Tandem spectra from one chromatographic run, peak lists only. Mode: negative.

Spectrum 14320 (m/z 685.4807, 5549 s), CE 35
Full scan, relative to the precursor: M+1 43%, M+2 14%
M/Z | I(rel)
----- | -----
255.1695 | 48
279.2021 | 100
281.2988 | 3
293.8495 | 3
353.2036 | 9
390.4092 | 2
413.4905 | 3
423.1595 | 15
431.4952 | 4
519.1815 | 4
625.4991 | 3
631.3614 | 2
639.1745 | 2
641.5504 | 6
653.0310 | 3
667.6279 | 7
668.2979 | 11
677.0939 | 4

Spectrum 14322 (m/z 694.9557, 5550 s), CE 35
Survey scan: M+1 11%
M/Z | I(rel)
----- | -----
631.0706 | 100

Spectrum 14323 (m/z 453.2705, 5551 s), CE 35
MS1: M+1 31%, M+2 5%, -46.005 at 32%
M/Z | I(rel)
----- | -----
287.1870 | 2
407.3546 | 100
409.4128 | 2
435.1634 | 6

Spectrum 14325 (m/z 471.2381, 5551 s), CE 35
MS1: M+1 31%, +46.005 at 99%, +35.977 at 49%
M/Z | I(rel)
----- | -----
243.1454 | 8
260.1122 | 12
287.1333 | 24
295.1473 | 72
311.2836 | 87
312.2500 | 12
313.3446 | 8
355.2616 | 10
365.3776 | 13
373.3000 | 10
383.2911 | 8
409.3401 | 73
415.4536 | 10
425.1375 | 19
426.3662 | 25
427.3938 | 44
435.4203 | 14
439.4415 | 9
452.4078 | 17
453.3343 | 100
454.1876 | 10
457.4411 | 10

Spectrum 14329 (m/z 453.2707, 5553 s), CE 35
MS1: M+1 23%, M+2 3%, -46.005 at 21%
M/Z | I(rel)
----- | -----
287.2067 | 3
407.3467 | 100
409.3213 | 5
435.2694 | 7

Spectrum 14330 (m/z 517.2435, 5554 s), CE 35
M/Z | I(rel)
----- | -----
152.1442 | 4
229.1638 | 3
250.8034 | 3
323.0567 | 3
351.8376 | 3
353.2137 | 5
401.4352 | 5
413.3861 | 5
427.4273 | 4
429.1246 | 5
431.1965 | 18
431.9860 | 5
449.3716 | 7
463.4053 | 100
468.8976 | 6
471.4550 | 13
473.3344 | 48
476.2879 | 4
479.7086 | 4
499.2831 | 47
499.9617 | 6
508.6734 | 5

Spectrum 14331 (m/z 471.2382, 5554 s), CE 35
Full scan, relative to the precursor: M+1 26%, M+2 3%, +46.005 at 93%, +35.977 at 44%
M/Z | I(rel)
----- | -----
247.1709 | 8
267.3083 | 11
269.3019 | 8
271.1717 | 7
287.0745 | 20
289.3033 | 10
295.2433 | 87
297.2961 | 12
311.3012 | 91
312.2934 | 15
355.2877 | 14
373.2306 | 7
391.3940 | 14
409.3738 | 100
425.2146 | 9
426.3901 | 36
427.3179 | 49
435.2206 | 16
452.4943 | 12
453.3875 | 94
454.5254 | 9
457.3643 | 8

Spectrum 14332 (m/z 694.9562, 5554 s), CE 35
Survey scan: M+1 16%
M/Z | I(rel)
----- | -----
631.0907 | 100

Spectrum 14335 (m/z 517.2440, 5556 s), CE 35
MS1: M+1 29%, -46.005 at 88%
M/Z | I(rel)
----- | -----
149.1295 | 4
205.1524 | 3
232.1300 | 9
295.1425 | 3
315.0645 | 3
331.1677 | 2
365.4142 | 5
377.3309 | 3
385.8009 | 3
397.4646 | 3
429.0752 | 5
430.9210 | 9
445.3464 | 3
454.3541 | 14
457.4325 | 10
460.3108 | 2
461.7828 | 8
463.3813 | 100
469.3584 | 4
473.4575 | 26
475.5809 | 5
499.2348 | 40

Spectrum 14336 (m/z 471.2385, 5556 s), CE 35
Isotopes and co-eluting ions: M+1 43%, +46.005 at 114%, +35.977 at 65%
M/Z | I(rel)
----- | -----
247.1753 | 12
261.0627 | 11
269.2047 | 12
287.2128 | 25
295.2904 | 62
297.3306 | 8
305.1420 | 16
311.3140 | 99
312.3514 | 12
349.2805 | 10
355.3965 | 22
365.4268 | 8
391.2845 | 10
409.2913 | 78
425.3972 | 16
426.2875 | 40
427.4016 | 33
435.2583 | 20
452.5175 | 21
453.3728 | 100
454.3434 | 8
457.3907 | 9

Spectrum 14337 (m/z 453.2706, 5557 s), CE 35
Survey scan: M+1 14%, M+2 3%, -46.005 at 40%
M/Z | I(rel)
----- | -----
287.1522 | 4
391.4044 | 2
407.3358 | 100
409.2834 | 6
435.2120 | 10

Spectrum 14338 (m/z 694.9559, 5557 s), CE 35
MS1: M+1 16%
M/Z | I(rel)
----- | -----
631.0233 | 100

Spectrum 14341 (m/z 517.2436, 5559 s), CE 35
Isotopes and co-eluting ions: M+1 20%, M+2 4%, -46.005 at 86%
M/Z | I(rel)
----- | -----
192.9591 | 7
235.1812 | 6
263.3132 | 5
271.2808 | 9
335.1168 | 6
372.4216 | 5
381.0571 | 5
429.2111 | 5
433.8124 | 4
454.0297 | 10
455.2225 | 7
463.3453 | 100
472.5490 | 8
473.3616 | 22
474.0288 | 29
475.5146 | 7
476.4889 | 5
478.9540 | 6
480.5483 | 16
481.3696 | 6
489.2321 | 4
499.0519 | 76

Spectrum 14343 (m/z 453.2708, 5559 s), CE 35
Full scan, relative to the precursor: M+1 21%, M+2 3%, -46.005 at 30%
M/Z | I(rel)
----- | -----
287.1685 | 4
407.4041 | 100
409.3450 | 8
435.2281 | 9

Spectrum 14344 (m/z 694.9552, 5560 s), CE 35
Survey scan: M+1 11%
M/Z | I(rel)
----- | -----
631.0383 | 100
676.5507 | 3

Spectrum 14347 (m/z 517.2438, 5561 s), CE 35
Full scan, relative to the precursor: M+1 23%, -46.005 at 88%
M/Z | I(rel)
----- | -----
226.0272 | 5
227.2818 | 10
323.0920 | 4
337.0562 | 4
351.3236 | 6
363.0618 | 6
401.3865 | 5
413.8771 | 14
443.4920 | 9
454.4486 | 10
456.7144 | 6
463.3655 | 100
471.0901 | 4
473.3675 | 21
479.2376 | 17
481.3492 | 4
485.4288 | 8
490.2620 | 10
494.7923 | 3
498.8669 | 18
499.5003 | 15
513.7292 | 4

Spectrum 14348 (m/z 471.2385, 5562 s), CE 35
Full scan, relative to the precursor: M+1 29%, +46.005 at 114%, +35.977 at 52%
M/Z | I(rel)
----- | -----
203.0952 | 9
210.0775 | 9
243.1309 | 5
257.0631 | 5
260.1112 | 10
261.1991 | 12
269.3005 | 11
287.1703 | 19
295.2756 | 89
297.1588 | 7
311.2478 | 97
312.1310 | 26
355.2767 | 14
365.4481 | 10
391.3629 | 12
409.3875 | 93
424.9438 | 7
426.1991 | 58
427.3507 | 56
435.3015 | 16
453.3298 | 100
455.1757 | 5

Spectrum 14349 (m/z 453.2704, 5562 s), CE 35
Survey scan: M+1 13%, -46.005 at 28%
M/Z | I(rel)
----- | -----
287.1459 | 4
407.3428 | 100
409.2343 | 7
434.7335 | 2
435.3630 | 10

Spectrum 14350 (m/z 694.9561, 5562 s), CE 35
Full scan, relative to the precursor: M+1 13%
M/Z | I(rel)
----- | -----
631.0997 | 100

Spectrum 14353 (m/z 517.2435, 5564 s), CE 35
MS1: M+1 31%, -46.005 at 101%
M/Z | I(rel)
----- | -----
263.2487 | 11
265.1609 | 14
266.2316 | 17
345.1318 | 14
369.4169 | 5
408.9948 | 6
415.2379 | 12
433.0549 | 7
443.4660 | 16
449.5112 | 8
454.1309 | 5
459.3340 | 9
463.4106 | 100
473.4019 | 37
474.1380 | 9
475.3735 | 20
482.2236 | 8
488.5703 | 10
489.2884 | 7
499.0894 | 22
502.3714 | 6
512.0626 | 10

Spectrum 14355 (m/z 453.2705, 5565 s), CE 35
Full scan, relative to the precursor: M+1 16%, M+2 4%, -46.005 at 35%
M/Z | I(rel)
----- | -----
287.2131 | 3
407.3495 | 100
409.2794 | 6
435.2319 | 7

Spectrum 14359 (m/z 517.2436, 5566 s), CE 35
M/Z | I(rel)
----- | -----
245.1364 | 6
268.2809 | 4
301.0388 | 12
324.8624 | 9
374.4176 | 21
386.4447 | 8
392.2546 | 4
407.8026 | 34
427.3917 | 18
429.3771 | 8
435.0231 | 8
441.0412 | 5
445.3854 | 13
456.0760 | 10
457.3956 | 14
458.9310 | 10
463.4894 | 100
471.2688 | 33
474.8739 | 12
480.3634 | 8
481.1197 | 15
499.5069 | 58

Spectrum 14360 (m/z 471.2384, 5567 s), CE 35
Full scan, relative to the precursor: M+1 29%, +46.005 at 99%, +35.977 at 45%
M/Z | I(rel)
----- | -----
243.1874 | 7
247.1608 | 8
260.9556 | 7
269.1201 | 21
287.1517 | 31
295.2555 | 85
297.2825 | 12
311.2164 | 72
312.1951 | 11
321.2773 | 7
355.2541 | 10
365.3615 | 9
391.3194 | 15
409.3000 | 100
425.0945 | 13
426.3485 | 31
427.3877 | 50
435.3348 | 18
452.3233 | 12
453.4397 | 81
454.3836 | 8
456.3708 | 9

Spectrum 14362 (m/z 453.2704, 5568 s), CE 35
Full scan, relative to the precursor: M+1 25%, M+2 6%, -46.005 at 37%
M/Z | I(rel)
----- | -----
287.2296 | 2
391.4591 | 2
407.3406 | 100
409.4046 | 6
435.1447 | 9

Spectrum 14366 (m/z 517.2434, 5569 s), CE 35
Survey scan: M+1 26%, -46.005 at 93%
M/Z | I(rel)
----- | -----
191.1849 | 7
247.0791 | 7
288.8953 | 5
294.1043 | 5
374.4379 | 13
397.7037 | 7
417.4688 | 13
444.9588 | 5
454.2283 | 13
456.0557 | 6
457.4473 | 24
459.2405 | 11
459.8898 | 5
461.3065 | 5
463.3767 | 100
470.9323 | 20
473.4912 | 27
475.4448 | 6
489.7061 | 7
499.4388 | 36
501.2110 | 6
502.5299 | 5

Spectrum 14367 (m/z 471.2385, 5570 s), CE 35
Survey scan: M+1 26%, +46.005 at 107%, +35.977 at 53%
M/Z | I(rel)
----- | -----
210.1583 | 10
226.1936 | 7
243.1738 | 7
246.0822 | 7
247.1627 | 10
261.1582 | 25
267.1363 | 13
287.1306 | 40
295.1931 | 79
297.3373 | 9
305.1647 | 17
311.2455 | 85
312.2173 | 8
355.3481 | 19
365.3416 | 11
409.4066 | 87
412.5012 | 7
425.0403 | 7
426.3368 | 54
427.3473 | 32
435.3637 | 36
453.4525 | 100

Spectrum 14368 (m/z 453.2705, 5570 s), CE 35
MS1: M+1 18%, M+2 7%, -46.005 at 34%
M/Z | I(rel)
----- | -----
287.2826 | 3
407.3499 | 100
409.3307 | 4
435.1099 | 9

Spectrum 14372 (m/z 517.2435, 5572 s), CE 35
M/Z | I(rel)
----- | -----
194.0181 | 12
209.2118 | 4
256.9884 | 12
261.0817 | 4
287.2773 | 2
345.0736 | 2
430.3229 | 2
431.3645 | 2
456.0910 | 7
461.3608 | 5
463.4049 | 100
466.2199 | 4
468.1944 | 3
471.2960 | 20
473.4259 | 17
483.5078 | 7
487.5543 | 2
494.3031 | 5
498.7946 | 27
499.9544 | 11

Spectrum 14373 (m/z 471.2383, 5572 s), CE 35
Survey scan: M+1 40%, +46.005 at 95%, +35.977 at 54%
M/Z | I(rel)
----- | -----
181.0436 | 8
203.0662 | 8
209.9648 | 11
269.1148 | 18
271.1324 | 15
283.1420 | 8
287.0522 | 11
295.2596 | 100
305.3758 | 14
311.2906 | 80
312.3064 | 9
349.2035 | 9
355.4210 | 13
383.2649 | 12
391.3558 | 25
409.3316 | 94
417.1001 | 12
424.7142 | 22
426.4564 | 30
427.3678 | 79
435.3160 | 16
453.1751 | 82

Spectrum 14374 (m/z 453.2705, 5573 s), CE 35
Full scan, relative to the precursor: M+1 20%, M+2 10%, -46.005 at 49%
M/Z | I(rel)
----- | -----
407.4091 | 100
409.4091 | 3
435.2446 | 6

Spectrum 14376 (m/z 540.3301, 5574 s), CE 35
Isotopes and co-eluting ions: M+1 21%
M/Z | I(rel)
----- | -----
480.3515 | 100

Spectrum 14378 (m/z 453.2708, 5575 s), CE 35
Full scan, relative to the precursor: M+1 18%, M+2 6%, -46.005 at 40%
M/Z | I(rel)
----- | -----
407.3983 | 100
409.4145 | 3
435.1281 | 8

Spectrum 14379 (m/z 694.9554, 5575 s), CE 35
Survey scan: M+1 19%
M/Z | I(rel)
----- | -----
631.0504 | 100

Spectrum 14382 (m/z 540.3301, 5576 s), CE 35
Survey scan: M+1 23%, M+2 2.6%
M/Z | I(rel)
----- | -----
480.3414 | 100

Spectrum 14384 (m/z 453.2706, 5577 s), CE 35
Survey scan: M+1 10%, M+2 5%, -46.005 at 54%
M/Z | I(rel)
----- | -----
407.3626 | 100
409.2237 | 3
435.3521 | 4

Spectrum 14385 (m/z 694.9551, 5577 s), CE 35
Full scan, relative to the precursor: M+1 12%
M/Z | I(rel)
----- | -----
631.1079 | 100
650.8086 | 3

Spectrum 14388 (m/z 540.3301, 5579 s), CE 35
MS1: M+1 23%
M/Z | I(rel)
----- | -----
480.3478 | 100

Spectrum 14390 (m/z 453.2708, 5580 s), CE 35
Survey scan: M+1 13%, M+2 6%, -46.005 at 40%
M/Z | I(rel)
----- | -----
407.3712 | 100
435.1131 | 5

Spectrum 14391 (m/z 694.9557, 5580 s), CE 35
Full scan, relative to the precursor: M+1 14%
M/Z | I(rel)
----- | -----
631.0912 | 100

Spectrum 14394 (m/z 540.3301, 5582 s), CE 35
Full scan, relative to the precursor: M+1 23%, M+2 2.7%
M/Z | I(rel)
----- | -----
480.3487 | 100

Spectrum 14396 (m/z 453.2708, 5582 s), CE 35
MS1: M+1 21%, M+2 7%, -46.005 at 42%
M/Z | I(rel)
----- | -----
407.3226 | 100
435.1323 | 6

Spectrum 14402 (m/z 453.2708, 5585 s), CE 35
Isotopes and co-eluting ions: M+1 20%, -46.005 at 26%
M/Z | I(rel)
----- | -----
407.3396 | 100
435.0709 | 6

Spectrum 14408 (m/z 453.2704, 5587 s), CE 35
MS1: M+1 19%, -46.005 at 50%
M/Z | I(rel)
----- | -----
407.3606 | 100
435.1236 | 4

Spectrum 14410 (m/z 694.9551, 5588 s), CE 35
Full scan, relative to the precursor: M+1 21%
M/Z | I(rel)
----- | -----
631.0162 | 100
676.2654 | 3

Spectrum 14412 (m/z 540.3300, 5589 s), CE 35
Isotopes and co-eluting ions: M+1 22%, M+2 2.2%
M/Z | I(rel)
----- | -----
480.3557 | 100

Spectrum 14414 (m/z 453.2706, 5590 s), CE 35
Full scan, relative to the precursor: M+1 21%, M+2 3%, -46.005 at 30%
M/Z | I(rel)
----- | -----
407.3019 | 100
435.1070 | 7

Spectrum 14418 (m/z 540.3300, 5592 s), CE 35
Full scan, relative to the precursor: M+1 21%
M/Z | I(rel)
----- | -----
480.3293 | 100

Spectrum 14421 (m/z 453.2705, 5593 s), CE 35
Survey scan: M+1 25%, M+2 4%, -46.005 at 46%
M/Z | I(rel)
----- | -----
407.3412 | 100
435.0477 | 4

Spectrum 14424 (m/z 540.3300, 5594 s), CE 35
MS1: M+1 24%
M/Z | I(rel)
----- | -----
480.3420 | 100

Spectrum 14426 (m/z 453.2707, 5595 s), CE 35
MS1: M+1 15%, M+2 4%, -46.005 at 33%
M/Z | I(rel)
----- | -----
407.3247 | 100
435.0865 | 4

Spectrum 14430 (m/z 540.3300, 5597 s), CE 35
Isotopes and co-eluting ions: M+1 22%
M/Z | I(rel)
----- | -----
480.3690 | 100

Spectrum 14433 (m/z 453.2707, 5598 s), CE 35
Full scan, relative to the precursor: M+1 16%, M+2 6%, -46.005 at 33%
M/Z | I(rel)
----- | -----
407.3223 | 100
435.0974 | 4

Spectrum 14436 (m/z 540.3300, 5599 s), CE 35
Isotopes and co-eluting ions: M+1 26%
M/Z | I(rel)
----- | -----
480.3577 | 100

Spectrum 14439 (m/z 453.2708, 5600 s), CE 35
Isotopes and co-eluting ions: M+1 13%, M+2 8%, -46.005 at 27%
M/Z | I(rel)
----- | -----
407.3841 | 100
434.9948 | 5

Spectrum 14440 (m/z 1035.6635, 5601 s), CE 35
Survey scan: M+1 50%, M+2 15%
M/Z | I(rel)
----- | -----
623.1452 | 100
703.7679 | 50
704.7551 | 25
705.9867 | 56
775.4272 | 35
779.1877 | 14
811.5725 | 25
849.2123 | 21
901.0160 | 6
906.4283 | 35
907.5216 | 7
937.2727 | 19
976.4919 | 14
989.5222 | 15
1017.3429 | 95

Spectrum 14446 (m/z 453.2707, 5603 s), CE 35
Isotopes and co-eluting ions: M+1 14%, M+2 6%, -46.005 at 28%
M/Z | I(rel)
----- | -----
407.4179 | 100
435.0596 | 5

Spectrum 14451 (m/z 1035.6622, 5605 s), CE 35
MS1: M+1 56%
M/Z | I(rel)
----- | -----
540.0410 | 13
704.7206 | 89
705.8161 | 44
778.7115 | 41
890.9509 | 41
915.0475 | 16
973.2629 | 70
991.3722 | 53
1000.7784 | 100
1007.3910 | 61

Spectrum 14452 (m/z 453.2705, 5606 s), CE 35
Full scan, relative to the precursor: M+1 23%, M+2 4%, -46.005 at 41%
M/Z | I(rel)
----- | -----
407.3542 | 100
435.0941 | 5

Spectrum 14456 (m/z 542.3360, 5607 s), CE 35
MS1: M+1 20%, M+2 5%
M/Z | I(rel)
----- | -----
480.3992 | 9
481.5124 | 13
482.4243 | 100

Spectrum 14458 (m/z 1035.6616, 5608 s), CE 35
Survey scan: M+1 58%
M/Z | I(rel)
----- | -----
344.2024 | 76
381.1768 | 60
793.6431 | 95
924.8717 | 36
946.4371 | 91
964.0651 | 100
977.4967 | 82
1015.0608 | 77
1017.2957 | 67

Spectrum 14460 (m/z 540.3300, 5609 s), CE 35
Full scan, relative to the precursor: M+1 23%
M/Z | I(rel)
----- | -----
480.3586 | 100

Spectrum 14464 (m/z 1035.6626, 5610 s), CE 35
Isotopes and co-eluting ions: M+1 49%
M/Z | I(rel)
----- | -----
704.0875 | 30
704.8821 | 16
773.2772 | 46
818.4712 | 30
951.3605 | 40
967.3351 | 66
980.1931 | 100
1017.4512 | 25

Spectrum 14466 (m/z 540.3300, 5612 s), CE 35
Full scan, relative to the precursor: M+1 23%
M/Z | I(rel)
----- | -----
480.3576 | 100

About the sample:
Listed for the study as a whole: Petroselinum crispum, blank sample
MS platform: LTQ-FT (Thermo Fisher Scientific)
This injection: treatment: cultivation shelf grown; tissue: root; organism: Petroselinum crispum; cultivar: Paramount
Data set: LC-MS analysis of parsley
